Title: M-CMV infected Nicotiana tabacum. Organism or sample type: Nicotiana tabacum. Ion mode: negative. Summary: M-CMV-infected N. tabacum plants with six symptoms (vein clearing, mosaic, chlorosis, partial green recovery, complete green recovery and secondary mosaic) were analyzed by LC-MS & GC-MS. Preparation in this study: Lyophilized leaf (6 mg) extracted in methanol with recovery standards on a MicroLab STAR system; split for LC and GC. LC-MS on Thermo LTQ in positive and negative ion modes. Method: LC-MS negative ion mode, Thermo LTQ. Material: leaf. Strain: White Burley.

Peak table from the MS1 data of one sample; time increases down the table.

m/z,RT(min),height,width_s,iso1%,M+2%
278.9,1.63,1.6e3,3,-,-
379.2,1.63,1.2e3,3,-,-
325.2,1.64,2.1e3,2,-,-
229.1,1.64,1.8e3,3,-,-
257.1,1.64,1.7e3,2,-,-
110.1,1.65,1.3e3,4,-,-
132.3,1.66,5.9e3,5,-,-
291.2,1.66,3.4e3,2,-,-
370.1,1.66,2.3e3,4,-,-
357.2,1.67,5.2e3,2,-,-
424.1,1.67,9.3e2,2,-,-
266.2,1.68,1.4e3,3,-,-
473.3,1.68,4.3e3,2,29,14
352.2,1.68,3.0e3,2,-,-
205.1,1.68,2.8e3,2,-,-
267.2,1.68,2.5e3,2,30,-
391.1,1.68,2.0e3,2,-,-
415.3,1.68,1.2e3,4,-,-
301.1,1.69,4.4e3,3,22,17
430.2,1.69,1.8e3,3,-,-
206.2,1.69,1.3e3,6,-,-
160.2,1.69,1.1e3,8,-,-
300.4,1.69,1.1e3,2,-,-
344.3,1.69,9.9e2,2,-,-
341.2,1.69,9.6e2,2,-,-
369.2,1.70,5.0e3,2,-,-
250.5,1.70,2.5e3,2,-,-
434.2,1.70,2.5e3,2,-,-
384.2,1.70,2.5e3,1,-,-
257.1,1.70,1.9e3,2,-,-
529.3,1.70,1.8e3,4,-,-
304.1,1.70,1.1e3,2,-,-
529.2,1.71,7.5e3,3,27,7
433.1,1.71,4.2e3,2,-,-
361.2,1.71,2.2e3,2,-,-
216.1,1.71,1.9e3,2,-,-
571.2,1.71,1.8e3,1,35,-
252.1,1.71,1.8e3,2,-,-
263.1,1.71,1.6e3,3,-,-
314.1,1.71,9.5e2,3,-,-
367.2,1.72,7.2e3,2,25,-
328.2,1.72,7.5e3,2,21,-
351.1,1.72,3.2e3,3,-,-
393.1,1.72,1.2e3,2,-,-
201.0,1.73,3.7e3,2,-,-
431.0,1.73,2.7e3,3,-,-
666.3,1.73,1.7e3,4,32,-
358.3,1.74,6.2e3,2,22,-
217.1,1.74,1.4e3,6,-,-
230.8,1.75,5.9e3,2,-,-
187.1,1.75,5.6e3,2,-,-
293.1,1.75,1.9e3,2,-,-
435.2,1.76,1.2e3,3,-,-
388.3,1.76,1.1e3,3,-,-
447.3,1.77,3.3e3,2,30,-
306.4,1.77,2.1e3,2,-,-
438.7,1.77,9.2e2,3,-,-
263.0,1.78,5.3e3,3,27,-
515.2,1.78,2.0e3,2,-,-
398.2,1.79,1.8e3,2,-,-
335.0,1.79,1.6e3,3,-,-
262.3,1.80,3.3e3,1,-,-
346.1,1.80,2.6e3,2,-,-
379.1,1.80,1.3e3,4,-,-
247.1,1.80,1.2e3,4,-,-
442.5,1.80,1.1e3,3,-,-
222.1,1.80,1.1e3,2,-,-
370.1,1.80,9.0e2,3,-,-
317.2,1.81,3.6e3,1,-,-
258.2,1.81,3.3e3,2,-,-
375.0,1.81,1.1e3,4,-,-
314.2,1.81,1.0e3,3,-,-
291.1,1.81,1.0e3,2,-,-
361.2,1.81,1.5e3,3,-,-
504.2,1.82,2.9e3,2,28,-
385.2,1.83,4.8e3,2,-,-
429.0,1.83,4.4e3,1,26,-
132.1,1.83,2.8e3,6,-,-
287.1,1.83,1.6e3,2,-,-
360.1,1.83,1.0e3,3,-,-
160.1,1.85,1.4e3,4,-,-
354.3,1.85,1.2e3,3,-,-
358.2,1.85,1.2e3,2,-,-
335.5,1.85,1.2e3,2,-,-
503.1,1.85,1.0e3,2,-,-
243.0,1.85,2.5e3,2,-,-
319.4,1.85,1.1e3,3,-,-
381.1,1.86,5.1e3,2,-,-
387.2,1.86,1.7e3,3,-,-
421.1,1.86,1.0e3,4,-,-
444.9,1.86,9.3e2,4,-,-
295.1,1.87,2.2e3,2,-,-
311.1,1.88,5.3e3,2,24,-
177.0,1.88,4.3e3,2,-,-
433.2,1.88,3.6e3,1,27,-
118.0,1.88,3.2e3,5,-,-
232.1,1.88,3.1e3,2,-,-
269.2,1.88,2.2e3,2,-,-
504.2,1.88,1.6e3,3,-,-
393.0,1.88,1.5e3,2,-,-
367.0,1.88,1.3e3,2,-,-
377.1,1.88,1.1e3,3,37,-
281.2,1.88,1.0e3,9,-,-
250.4,1.89,2.3e3,7,-,-
329.1,1.89,1.7e3,2,-,-
407.2,1.89,8.9e2,7,-,-
215.1,1.90,9.3e2,16,-,-
337.2,1.90,6.6e3,2,-,-
346.1,1.90,4.9e3,2,31,-
398.9,1.90,3.6e3,2,-,-
509.2,1.90,2.6e3,4,22,-
142.1,1.90,1.5e3,5,-,-
342.1,1.91,3.3e3,1,-,-
254.4,1.91,2.6e3,25,-,-
452.2,1.91,2.5e3,2,19,-
230.0,1.91,2.2e3,3,-,-
239.1,1.91,2.1e3,2,-,-
218.0,1.91,1.8e3,2,-,-
244.1,1.91,1.8e3,2,-,-
229.0,1.91,1.6e3,3,-,-
385.2,1.91,1.5e3,3,-,-
451.4,1.91,1.5e3,2,-,-
384.3,1.91,1.5e3,3,-,-
382.1,1.91,1.5e3,2,-,-
333.9,1.91,1.4e3,3,-,-
290.0,1.91,1.2e3,3,-,-
216.2,1.91,1.0e3,3,-,-
242.2,1.91,9.5e2,7,-,-
234.0,1.91,9.1e2,4,-,-
386.2,1.91,9.0e2,10,-,-
555.5,1.91,8.8e2,2,-,-
240.1,1.92,2.1e3,2,-,-
289.1,1.92,2.0e3,2,-,-
231.0,1.92,1.6e3,5,-,-
335.2,1.92,1.6e3,2,-,-
383.2,1.92,1.2e3,2,-,-
332.9,1.92,1.0e3,3,-,-
307.2,1.93,4.1e3,2,13,-
373.2,1.93,4.1e3,2,21,-
355.1,1.93,3.2e3,2,-,-
358.2,1.93,2.4e3,3,-,-
265.1,1.93,1.9e3,3,-,-
228.1,1.93,1.3e3,6,-,-
259.2,1.93,1.1e3,5,-,-
323.2,1.93,1.1e3,3,-,-
235.0,1.93,2.7e3,2,-,-
233.1,1.93,1.9e3,3,-,-
271.2,1.93,9.5e2,4,-,-
236.2,1.94,4.8e3,2,-,-
222.1,1.94,3.9e3,3,-,-
270.2,1.94,2.6e3,2,-,-
246.9,1.94,2.4e3,5,-,-
248.1,1.94,1.6e3,2,-,-
296.2,1.94,1.0e3,2,-,-
635.3,1.95,5.1e3,2,28,13
176.1,1.95,4.7e3,2,-,-
449.3,1.95,3.8e3,2,-,-
224.0,1.95,2.5e3,2,-,-
397.3,1.95,1.9e3,2,-,-
325.5,1.95,1.8e3,2,-,-
260.1,1.95,1.7e3,2,-,-
420.7,1.95,1.6e3,3,-,-
551.3,1.95,1.6e3,2,-,-
247.3,1.95,1.4e3,3,-,-
226.0,1.95,1.1e3,4,-,-
369.1,1.95,1.0e3,2,-,-
351.2,1.95,9.4e2,4,-,-
208.1,1.96,4.4e3,2,-,-
421.0,1.96,1.9e3,2,-,-
387.2,1.96,1.8e3,5,-,-
403.2,1.96,1.5e3,3,-,-
414.5,1.96,1.3e3,3,-,-
88.1,1.96,6.1e3,131,-,-
398.2,1.96,2.3e3,4,-,-
181.1,1.96,2.2e3,4,-,-
343.1,1.96,2.0e3,2,-,-
437.0,1.96,1.3e3,3,-,-
206.3,1.96,1.0e3,11,-,-
445.2,1.97,1.3e3,3,-,-
523.3,1.97,1.2e3,3,36,-
257.1,1.98,3.7e3,2,-,-
265.1,1.98,3.1e3,3,-,-
359.1,1.98,2.3e3,2,-,-
419.2,1.98,9.8e2,3,-,-
331.2,1.98,9.6e2,6,-,-
418.1,1.98,8.9e2,2,-,-
327.1,1.99,5.8e3,2,19,28
266.1,1.99,2.8e3,2,-,-
355.0,1.99,2.5e3,2,-,-
287.1,1.99,2.4e3,2,-,-
132.2,2.00,3.3e3,4,-,-
278.1,2.00,1.4e3,3,-,-
374.2,2.00,1.0e3,3,-,-
431.2,2.01,2.6e3,2,36,-
504.3,2.01,2.1e3,2,32,-
635.4,2.01,5.6e3,1,40,-
515.2,2.01,5.3e3,2,24,-
481.3,2.01,2.4e3,2,47,18
309.1,2.02,5.7e3,2,16,-
241.1,2.02,4.6e3,2,-,-
154.1,2.02,3.9e3,3,-,-
401.2,2.02,3.4e3,2,20,-
433.1,2.02,3.2e3,2,19,-
295.2,2.02,3.1e3,6,-,-
499.2,2.02,3.0e3,2,47,-
160.3,2.02,1.9e3,5,-,-
267.1,2.02,1.3e3,4,-,-
390.9,2.02,9.4e2,8,-,-
436.3,2.03,2.3e3,2,35,-
275.2,2.03,2.3e3,2,-,-
535.9,2.03,2.3e3,2,34,-
352.4,2.03,1.7e3,4,-,-
551.2,2.03,1.6e3,1,33,-
592.2,2.03,1.4e3,2,-,-
345.1,2.04,5.8e3,2,23,-
387.3,2.04,2.1e3,2,40,-
371.1,2.05,9.1e2,5,-,-
372.1,2.05,3.6e3,2,28,-
585.2,2.05,3.5e3,2,35,-
363.1,2.05,1.3e3,2,-,-
489.1,2.06,3.3e3,3,30,-
504.2,2.06,2.7e3,2,32,-
407.3,2.06,2.0e3,2,33,-
605.3,2.06,1.2e3,2,-,-
488.4,2.06,1.1e3,1,-,-
382.2,2.06,1.1e3,2,-,-
282.6,2.06,1.1e3,3,-,-
769.3,2.06,1.1e3,2,-,-
225.0,2.07,2.1e3,6,-,-
319.3,2.07,1.9e3,4,35,-
234.1,2.07,1.4e3,2,-,-
224.1,2.08,7.4e3,2,-,-
353.2,2.08,4.8e3,2,-,-
499.2,2.08,2.8e3,2,44,-
403.3,2.08,1.9e3,1,28,-
156.1,2.08,1.3e3,6,-,-
624.2,2.09,1.6e3,1,43,-
132.1,2.10,5.6e3,5,-,-
411.0,2.10,1.9e3,2,-,-
721.4,2.10,1.3e3,3,-,-
316.0,2.10,1.9e3,3,-,-
447.3,2.10,1.4e3,2,-,-
367.2,2.10,1.3e3,2,-,-
279.0,2.10,9.6e2,5,-,-
544.1,2.11,3.9e3,2,36,11
339.1,2.11,3.3e3,2,30,-
387.2,2.11,2.3e3,3,-,-
343.9,2.11,8.8e2,6,-,-
592.2,2.12,5.3e3,2,32,19
688.2,2.12,4.3e3,2,42,-
182.0,2.12,4.3e3,2,-,-
289.3,2.12,2.6e3,2,16,-
299.1,2.12,9.5e2,4,-,-
250.4,2.13,2.2e3,5,-,-
595.3,2.14,1.5e3,2,-,-
263.2,2.14,1.1e3,5,-,-
692.5,2.14,9.8e2,3,-,-
314.1,2.14,8.9e2,2,-,-
471.2,2.14,3.2e3,2,22,16
250.9,2.14,1.9e3,8,-,-
260.2,2.14,1.5e3,2,-,-
231.1,2.14,1.2e3,5,-,-
257.2,2.14,1.1e3,5,-,-
493.3,2.14,9.8e2,2,40,-
188.1,2.15,5.2e3,2,-,-
349.2,2.15,4.7e3,2,19,-
428.7,2.15,3.5e3,1,-,-
491.1,2.15,2.9e3,2,-,-
532.4,2.15,1.8e3,2,28,-
259.2,2.15,1.4e3,3,-,-
356.1,2.15,1.1e3,2,-,-
430.1,2.15,9.2e2,3,-,-
313.2,2.15,8.8e2,3,-,-
292.1,2.16,3.1e3,3,32,-
201.2,2.16,2.4e3,6,-,-
696.8,2.16,1.8e3,2,-,-
248.1,2.16,1.5e3,3,-,-
499.3,2.16,1.4e3,2,-,-
331.2,2.16,1.2e3,3,-,-
321.9,2.16,1.0e3,4,-,-
670.4,2.16,9.4e2,2,-,-
455.3,2.17,6.4e3,2,30,16
517.0,2.17,4.9e3,2,-,-
939.1,2.17,4.1e3,2,-,-
650.5,2.17,4.1e3,2,16,-
414.4,2.17,2.7e3,2,-,-
623.5,2.17,2.4e3,1,-,-
271.1,2.17,2.4e3,2,-,-
244.1,2.17,1.9e3,2,-,-
516.2,2.17,1.8e3,3,-,-
230.1,2.17,1.7e3,4,-,-
836.2,2.17,1.7e3,2,-,-
856.8,2.17,1.6e3,2,-,-
246.1,2.17,1.6e3,3,-,-
446.2,2.17,1.4e3,2,-,-
266.0,2.17,1.3e3,5,-,-
453.2,2.17,1.1e3,3,-,-
647.6,2.17,6.8e3,2,-,-
528.2,2.17,4.7e3,2,-,-
663.5,2.17,3.6e3,2,-,-
307.9,2.17,3.3e3,2,-,-
253.3,2.17,3.1e3,2,-,-
693.7,2.17,2.6e3,4,-,-
646.6,2.17,1.1e3,3,-,-
270.4,2.17,1.1e3,3,-,-
479.2,2.17,1.1e3,2,-,-
438.1,2.18,7.3e3,2,-,-
412.2,2.18,2.1e3,3,-,-
454.0,2.18,2.0e3,2,-,-
383.4,2.18,1.9e3,4,-,-
302.0,2.18,1.8e3,3,27,-
218.2,2.18,1.4e3,3,-,-
509.3,2.18,1.2e3,3,-,-
413.2,2.18,1.0e3,2,-,-
335.1,2.19,3.5e3,2,-,-
725.2,2.19,3.0e3,2,43,-
340.0,2.19,1.7e3,2,-,-
383.7,2.19,1.7e3,4,-,-
434.2,2.19,1.3e3,2,-,-
409.2,2.19,1.1e3,4,-,-
407.1,2.19,1.0e3,5,-,-
450.6,2.19,9.4e2,4,-,-
314.2,2.20,1.5e3,2,-,-
451.3,2.20,1.5e3,4,-,-
265.1,2.20,1.4e3,3,-,-
245.1,2.21,4.6e3,2,-,-
612.0,2.21,3.5e3,1,-,-
345.1,2.21,9.9e2,2,-,-
287.2,2.21,2.0e3,3,-,-
288.4,2.21,1.9e3,2,-,-
344.1,2.21,1.7e3,2,-,-
423.2,2.21,1.6e3,2,-,-
689.3,2.21,1.0e3,3,41,-
222.2,2.22,2.2e3,5,-,-
236.2,2.22,1.6e3,4,-,-
444.9,2.22,1.3e3,2,-,-
403.1,2.22,1.1e3,8,-,-
481.3,2.22,1.1e3,2,-,-
247.1,2.23,7.4e3,1,17,-
605.2,2.23,2.9e3,2,30,16
411.3,2.23,1.4e3,3,-,-
438.1,2.24,2.6e3,2,-,-
357.1,2.24,1.8e3,2,-,-
603.2,2.25,1.9e3,2,-,-
334.6,2.25,1.5e3,2,-,-
212.1,2.25,1.3e3,6,-,-
289.0,2.26,4.7e3,2,19,-
384.9,2.26,1.8e3,2,-,-
490.3,2.26,1.5e3,2,-,-
489.1,2.26,1.1e3,5,-,-
349.1,2.26,1.1e3,5,-,-
417.3,2.26,1.4e3,2,-,-
389.3,2.26,1.1e3,5,-,-
517.1,2.27,7.0e3,2,21,10
307.1,2.27,5.2e3,2,-,-
461.3,2.27,3.4e3,2,-,-
635.4,2.27,2.7e3,2,37,-
318.6,2.27,2.1e3,7,-,-
318.9,2.28,4.7e3,3,26,-
367.3,2.28,2.0e3,3,-,-
233.2,2.28,1.3e3,2,-,-
315.1,2.28,9.9e2,7,-,-
111.1,2.29,2.6e3,21,-,-
390.1,2.29,2.0e3,2,39,-
407.4,2.29,1.6e3,4,-,-
371.1,2.29,1.3e3,2,-,-
431.1,2.29,1.0e3,2,-,-
277.1,2.30,1.5e3,5,-,-
420.9,2.30,1.4e3,2,-,-
330.2,2.30,1.4e3,2,-,-
592.2,2.30,1.2e3,2,-,-
415.2,2.30,1.0e3,3,-,-
388.4,2.30,9.1e2,2,-,-
321.2,2.30,1.7e3,3,-,-
409.2,2.30,9.6e2,3,-,-
725.3,2.31,4.4e3,2,34,11
455.2,2.31,1.2e3,2,-,-
495.2,2.31,9.0e2,3,50,-
688.3,2.31,8.8e2,3,-,-
215.1,2.32,3.5e3,2,20,-
635.4,2.32,1.9e3,2,-,-
372.2,2.32,1.6e3,2,-,-
393.2,2.33,3.1e3,2,19,-
592.6,2.33,9.9e2,3,-,-
307.1,2.34,7.4e3,2,16,-
513.2,2.34,6.7e3,12,32,-
491.1,2.34,4.4e3,2,22,-
535.2,2.34,1.3e3,4,54,-
333.2,2.34,1.2e3,2,-,-
375.2,2.34,1.2e3,3,-,-
361.2,2.34,1.2e3,3,33,-
447.3,2.34,9.5e2,3,-,-
265.1,2.34,6.2e3,2,15,-
279.1,2.34,5.4e3,3,24,-
539.3,2.34,2.6e3,2,37,-
363.2,2.34,1.6e3,3,-,-
417.3,2.34,1.5e3,2,-,-
322.6,2.34,1.2e3,2,-,-
479.3,2.35,6.2e3,2,30,-
605.1,2.35,6.0e3,3,-,-
